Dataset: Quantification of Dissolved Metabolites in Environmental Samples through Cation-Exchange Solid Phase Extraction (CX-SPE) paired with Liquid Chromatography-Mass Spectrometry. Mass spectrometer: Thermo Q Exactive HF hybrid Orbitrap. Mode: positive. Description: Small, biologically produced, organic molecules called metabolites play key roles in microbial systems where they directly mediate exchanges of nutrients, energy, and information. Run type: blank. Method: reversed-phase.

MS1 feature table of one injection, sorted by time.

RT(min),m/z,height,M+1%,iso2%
4.42,181.072,3.8e4,-,-
4.44,222.556,5.2e4,-,-
4.44,183.989,5.4e4,-,-
4.46,177.128,6.2e4,-,-
4.46,167.107,2.5e5,11,-
4.46,230.175,1.7e5,-,-
4.46,102.533,1.7e5,-,-
4.46,285.131,1.1e5,-,-
4.46,149.096,7.1e4,-,-
4.47,216.097,1.7e5,-,-
4.47,185.117,1.5e5,-,-
4.47,202.144,1.5e5,-,-
4.47,280.176,1.1e5,-,-
4.47,263.149,7.2e4,-,-
4.47,308.207,7.0e4,-,-
4.47,222.553,6.3e4,-,-
4.47,99.014,4.4e4,-,-
4.48,207.099,6.1e4,-,-
4.48,167.070,6.0e4,-,-
4.48,105.034,2.3e5,-,-
4.48,301.191,8.2e4,-,-
4.48,159.011,4.3e4,-,-
4.49,164.552,4.2e4,-,-
4.50,102.533,1.8e5,-,-
4.50,183.989,5.2e4,-,-
4.51,222.555,4.7e4,-,-
4.52,167.549,1.7e5,-,-
4.52,125.096,7.8e4,-,-
4.52,99.014,3.9e4,-,-
4.52,174.995,6.8e4,-,-
4.53,102.533,1.9e5,-,-
4.54,520.334,6.6e4,-,-
4.54,476.307,6.5e4,-,-
4.54,343.091,5.7e4,-,-
4.54,258.170,9.2e4,-,-
4.54,213.112,6.3e4,-,-
4.54,230.139,5.2e4,-,-
4.55,109.102,1.5e5,-,-
4.55,155.107,1.0e5,-,-
4.56,236.222,4.2e4,-,-
4.56,147.062,3.9e4,-,-
4.57,102.533,2.2e5,-,-
4.58,152.039,4.1e4,-,-
4.58,194.118,1.7e5,-,-
4.58,183.989,6.4e4,-,-
4.58,115.076,4.3e4,-,-
4.59,182.191,5.9e4,-,-
4.59,131.049,5.5e4,-,-
4.60,303.174,4.7e4,-,-
4.60,217.107,4.0e4,-,-
4.61,209.154,3.9e4,-,-
4.61,213.278,3.9e4,-,-
4.62,99.014,4.9e4,-,-
4.63,152.036,8.4e4,-,-
4.63,222.554,6.0e4,-,-
4.64,102.533,2.0e5,-,-
4.64,246.170,4.3e4,-,-
4.64,196.550,3.9e4,-,-
4.65,183.989,5.8e4,-,-
4.65,309.949,5.4e4,-,-
4.66,239.984,4.2e4,-,-
4.67,182.129,5.5e4,-,-
4.68,189.065,3.9e4,-,-
4.70,197.117,4.1e4,-,-
4.71,189.102,4.9e4,-,-
4.72,99.014,4.0e4,-,-
4.73,276.913,6.8e4,-,-
4.73,183.989,6.1e4,-,-
4.73,181.090,4.7e4,-,-
4.74,102.533,2.3e5,-,-
4.74,173.117,9.8e4,-,-
4.74,195.099,3.9e4,-,-
4.75,147.062,4.8e4,-,-
4.75,183.988,4.9e4,-,-
4.76,155.107,1.6e5,-,-
4.77,209.077,6.0e4,-,-
4.78,166.080,1.9e5,-,-
4.78,167.070,4.9e4,-,-
4.79,278.910,4.9e4,-,-
4.79,165.070,4.1e4,-,-
4.80,106.066,1.5e5,-,-
4.80,111.522,4.3e4,-,-
4.80,98.995,1.3e5,-,-
4.80,199.125,6.4e4,-,-
4.80,183.989,5.7e4,-,-
4.81,138.995,6.4e4,-,-
4.81,292.960,5.0e4,-,-
4.81,157.123,4.3e4,-,-
4.82,201.112,1.1e5,-,-
4.82,161.060,7.0e4,-,-
4.82,119.086,5.7e4,-,-
4.82,137.096,5.2e4,-,-
4.82,286.942,9.0e4,-,-
4.83,109.102,2.7e5,9,-
4.83,102.533,2.5e5,-,-
4.83,222.553,6.1e4,-,-
4.83,296.117,5.5e4,-,-
4.83,246.170,4.8e4,-,-
4.83,153.128,1.4e5,-,-
4.83,135.117,1.3e5,-,-
4.83,166.586,6.9e4,-,-
4.84,163.075,5.4e4,-,-
4.84,261.962,4.8e4,-,-
4.84,181.086,6.8e4,-,-
4.84,183.989,6.2e4,-,-
4.84,147.044,3.9e4,-,-
4.85,162.555,4.9e4,-,-
4.85,134.090,1.6e5,-,-
4.85,124.041,1.2e5,-,-
4.86,214.123,4.7e4,-,-
4.88,123.545,3.9e4,-,-
4.88,172.573,5.1e4,-,-
4.88,126.006,3.9e4,-,-
4.89,183.115,1.1e5,-,-
4.89,266.061,9.3e4,-,-
4.89,564.360,7.6e4,-,-
4.89,160.563,7.4e4,-,-
4.89,140.050,5.4e4,-,-
4.89,277.212,4.3e4,-,-
4.89,230.118,5.4e4,-,-
4.90,301.102,2.7e5,13,-
4.90,237.083,2.3e5,36,-
4.90,306.114,1.2e5,-,-
4.90,342.129,1.1e5,-,-
4.90,137.112,1.1e5,-,-
4.90,390.034,7.9e4,-,-
4.90,152.098,6.7e4,-,-
4.90,222.552,6.5e4,-,-
4.90,569.315,5.5e4,-,-
4.90,221.092,5.1e4,-,-
4.90,150.092,4.7e4,-,-
4.90,285.125,4.6e4,-,-
4.90,148.552,1.6e5,-,-
4.90,282.108,1.1e5,-,-
4.90,426.182,1.0e5,-,-
4.90,159.041,1.0e5,-,-
4.90,153.051,7.7e4,-,-
4.90,483.097,7.4e4,40,-
4.90,227.983,7.3e4,-,-
4.90,307.120,7.2e4,-,-
4.90,283.065,6.6e4,-,-
4.90,467.209,5.8e4,-,-
4.90,173.565,5.6e4,-,-
4.90,175.117,5.4e4,-,-
4.90,260.076,5.2e4,-,-
4.90,203.084,4.2e4,-,-
4.90,304.101,4.0e4,-,-
4.90,368.056,3.9e4,-,-
4.91,163.579,1.8e5,-,-
4.91,440.171,1.7e5,34,-
4.91,200.076,1.6e5,25,-
4.91,143.066,1.2e5,-,-
4.91,399.144,1.2e5,33,-
4.91,283.098,1.1e5,-,-
4.91,152.071,8.9e4,-,-
4.91,293.095,8.8e4,-,-
4.91,307.084,8.8e4,-,-
4.91,305.107,8.2e4,-,-
4.91,282.091,8.1e4,-,-
4.91,226.160,8.0e4,-,-
4.91,300.096,7.9e4,-,-
4.91,183.989,7.1e4,-,-
4.91,270.066,7.0e4,-,-
4.91,298.049,6.9e4,-,-
4.91,241.065,5.3e4,-,-
4.91,257.596,5.0e4,-,-
4.91,281.085,4.9e4,-,-
4.91,445.150,4.6e4,-,-
4.91,405.161,4.6e4,-,-
4.91,281.102,4.5e4,-,-
4.91,249.077,4.0e4,-,-
4.91,103.532,3.8e4,-,-
4.91,172.070,2.6e5,-,-
4.91,296.052,1.8e5,-,-
4.91,220.589,1.5e5,-,-
4.91,130.542,1.2e5,-,-
4.91,317.075,9.0e4,-,-
4.91,332.113,8.1e4,-,-
4.91,290.080,6.0e4,-,-
4.91,281.027,4.8e4,-,-
4.91,259.075,4.2e4,-,-
4.92,150.552,2.7e5,18,-
4.92,291.086,1.3e5,-,-
4.92,132.078,1.3e5,-,-
4.92,123.097,7.8e4,-,-
4.92,309.097,6.6e4,-,-
4.92,222.551,6.3e4,-,-
4.92,121.083,4.1e4,-,-
4.92,171.065,1.7e5,-,-
4.92,150.085,9.1e4,-,-
4.92,305.075,5.6e4,-,-
4.92,159.557,4.4e4,-,-
4.92,380.005,4.3e4,-,-
4.93,179.090,7.5e4,-,-
4.93,264.048,5.7e4,-,-
4.93,148.523,5.2e4,-,-
4.93,169.102,5.3e4,-,-
4.94,274.122,3.8e4,-,-
4.95,141.107,6.8e4,-,-
4.96,209.154,4.5e4,-,-
4.97,174.538,4.2e4,-,-
4.97,149.060,8.5e4,-,-
4.97,99.014,3.9e4,-,-
4.98,196.550,4.6e4,-,-
4.99,233.017,1.5e5,-,-
4.99,235.015,1.3e5,-,-
5.01,167.549,1.8e5,-,-
5.01,381.100,7.2e4,-,-
5.01,379.102,7.9e4,-,-
5.02,102.533,2.4e5,-,-
5.02,183.989,5.7e4,-,-
5.02,159.011,4.0e4,-,-
5.03,155.994,1.2e5,-,-
5.04,354.285,6.5e4,-,-
5.04,222.552,5.9e4,-,-
5.04,168.050,4.2e4,-,-
5.04,309.228,2.9e5,18,-
5.04,326.254,1.1e5,-,-
5.04,315.973,4.3e4,-,-
5.05,332.213,4.8e4,-,-
5.05,213.925,4.2e4,-,-
5.07,298.042,4.2e4,-,-
5.08,329.194,4.2e4,-,-
5.09,608.386,5.1e4,-,-
5.09,132.531,4.1e4,-,-
5.10,119.086,4.1e4,-,-
5.11,167.549,1.6e5,-,-
5.11,245.139,3.9e4,-,-
5.11,174.028,4.0e4,-,-
5.12,171.102,6.7e4,-,-
5.12,221.060,5.4e4,-,-
5.12,189.112,4.8e4,-,-
5.12,155.060,9.2e4,-,-
5.12,218.139,8.5e4,-,-
5.12,268.086,4.7e4,-,-
5.12,309.112,3.9e4,-,-
5.13,102.533,2.6e5,-,-
5.13,183.989,6.0e4,-,-
5.13,109.065,4.8e4,-,-
5.13,183.102,4.1e4,-,-
5.13,249.092,4.0e4,-,-
5.13,246.170,1.0e5,-,-
5.13,137.060,9.3e4,-,-
5.13,125.096,5.8e4,-,-
5.13,168.050,3.9e4,-,-
5.14,201.112,1.0e5,-,-
5.14,175.573,5.3e4,-,-
5.15,156.991,1.4e5,-,-
5.16,329.040,4.3e4,-,-
5.17,199.133,7.5e4,-,-
5.17,178.086,3.8e4,-,-
5.18,181.122,1.1e5,-,-
5.18,244.191,1.0e5,-,-
5.18,301.162,8.7e4,-,-
5.18,216.160,4.3e4,-,-
5.18,296.207,4.2e4,-,-
5.18,94.546,7.9e4,-,-
5.19,288.160,7.5e4,-,-
5.19,279.181,5.4e4,-,-
5.19,121.101,4.1e4,-,-
5.19,258.207,3.9e4,-,-
5.19,195.138,4.1e4,-,-
5.20,111.522,3.9e4,-,-
5.21,169.977,1.3e5,-,-
5.21,147.044,9.0e4,-,-
5.22,102.533,2.6e5,-,-
5.22,227.128,4.7e4,-,-
5.23,153.128,5.3e4,-,-
5.23,272.186,4.6e4,-,-
5.23,183.989,6.2e4,-,-
5.24,161.096,1.3e5,-,-
5.25,183.989,6.7e4,-,-
5.27,179.107,6.3e4,-,-
5.27,316.155,5.9e4,-,-
5.29,183.989,5.7e4,-,-
5.30,155.070,8.1e4,-,-
5.30,174.565,6.9e4,-,-
5.30,275.071,3.9e4,-,-
5.31,167.549,1.7e5,-,-
5.31,144.037,7.9e4,-,-
5.32,156.561,4.9e4,-,-
5.32,251.091,4.5e4,-,-
5.32,102.533,2.8e5,-,-
5.32,176.573,7.4e4,-,-
5.32,272.128,4.6e4,-,-
5.32,237.001,3.8e4,-,-
5.33,256.155,2.0e5,15,61
5.33,105.034,1.7e5,-,-
5.33,183.989,6.2e4,-,-
5.34,166.052,5.1e4,-,-
5.34,269.136,5.0e4,-,-
5.34,189.065,4.7e4,-,-
5.34,111.044,4.3e4,-,-
5.34,171.102,4.9e4,-,-
5.35,168.961,3.9e4,-,-
5.36,168.050,3.9e4,-,-
5.36,203.090,3.8e4,-,-
5.37,152.098,7.7e4,-,-
5.39,123.097,1.1e5,-,-
5.39,463.230,7.6e4,49,-
5.39,244.134,6.9e4,-,-
5.41,183.989,7.2e4,-,-
5.41,128.036,5.9e4,-,-
5.41,222.548,5.7e4,-,-
5.41,166.123,4.1e4,-,-
5.42,180.175,9.5e4,-,-
5.42,213.146,1.5e5,-,-
5.42,236.222,9.3e4,-,-
5.42,163.148,5.5e4,-,-
5.43,191.164,2.0e5,-,-
5.45,254.137,6.6e4,-,-
5.45,161.060,5.0e4,-,-
5.45,174.538,4.1e4,-,-
5.45,183.989,7.4e4,-,-
5.45,182.948,4.5e4,-,-
5.46,97.515,3.9e4,-,-
5.46,225.091,4.5e4,-,-
5.48,180.575,3.9e4,-,-
5.50,139.112,8.5e4,-,-
5.50,261.962,4.2e4,-,-
5.50,183.989,6.5e4,-,-
5.51,136.022,2.1e5,-,-
5.51,195.138,6.9e4,-,-
5.52,105.034,1.3e5,-,-
5.52,178.991,7.6e4,-,-
5.52,181.086,6.2e4,-,-
5.52,94.547,5.0e4,-,-
5.54,156.991,1.5e5,-,-
5.54,228.139,1.0e5,-,-
5.54,167.576,4.5e4,-,-
5.54,214.123,3.9e4,-,-
5.54,232.155,1.3e5,-,-
5.55,145.170,6.6e4,-,-
5.56,222.545,4.5e4,-,-
5.57,162.547,3.9e4,-,-
5.57,209.108,1.5e5,-,-
5.58,143.107,4.7e4,-,-
5.59,183.989,8.2e4,-,-
5.61,296.141,6.5e4,-,-
5.61,314.152,4.4e4,-,-
5.62,339.158,5.0e4,-,-
5.63,145.044,4.3e4,-,-
5.64,293.196,1.5e5,-,-
5.64,310.223,9.7e4,-,-
5.64,183.988,6.6e4,-,-
5.65,102.092,1.9e5,-,-
5.67,315.178,1.6e5,19,-
5.67,177.091,7.1e4,-,-
5.67,181.086,5.8e4,-,-
5.68,105.034,7.6e4,-,-
5.68,338.254,5.6e4,-,-
5.69,167.549,1.6e5,-,-
5.70,183.989,7.1e4,-,-
5.71,148.034,8.0e4,-,-
5.71,102.092,2.0e5,-,-
5.71,250.202,4.8e4,-,-
5.72,205.144,8.0e4,-,-
5.72,227.125,5.4e4,-,-
5.72,222.170,4.0e4,-,-
5.74,183.989,7.9e4,-,-
5.75,111.522,5.0e4,-,-
5.76,346.175,9.2e4,24,-
5.77,286.144,4.7e4,-,-
5.77,197.117,4.3e4,-,-
5.78,123.081,7.5e4,-,-
5.78,222.542,4.5e4,-,-
5.78,109.065,2.8e5,-,-
5.78,260.186,7.7e4,-,-
5.78,220.133,7.0e4,-,-
5.78,215.128,4.9e4,-,-
5.79,223.097,4.2e4,-,-
5.80,151.112,1.5e5,-,-
5.80,201.150,5.9e4,-,-
5.82,240.150,2.1e5,18,-
5.82,193.120,7.3e4,-,-
5.82,188.165,7.1e4,-,-
5.83,153.128,1.1e5,-,-
5.83,216.196,9.8e4,-,-
5.83,117.070,4.0e4,-,-
5.83,329.040,3.9e4,-,-
5.84,181.048,5.7e4,-,-
5.84,183.102,3.9e4,-,-
5.84,121.101,7.3e4,-,-
5.85,216.160,1.9e5,-,-
5.85,221.115,1.4e5,-,-
5.85,145.101,4.1e4,-,-
5.86,272.186,9.4e4,-,-
5.86,227.128,7.8e4,-,-
5.86,163.112,6.8e4,-,-
5.86,356.186,4.4e4,-,-
5.87,102.128,5.3e4,-,-
5.87,119.086,4.1e4,-,-
5.87,352.212,4.0e4,-,-
5.87,152.017,1.4e5,-,-
5.88,183.989,6.9e4,-,-
5.89,161.060,5.8e4,-,-
5.90,284.128,1.2e5,-,-
5.90,218.157,1.1e5,-,-
5.91,172.133,4.4e4,-,-
5.91,183.989,7.5e4,-,-
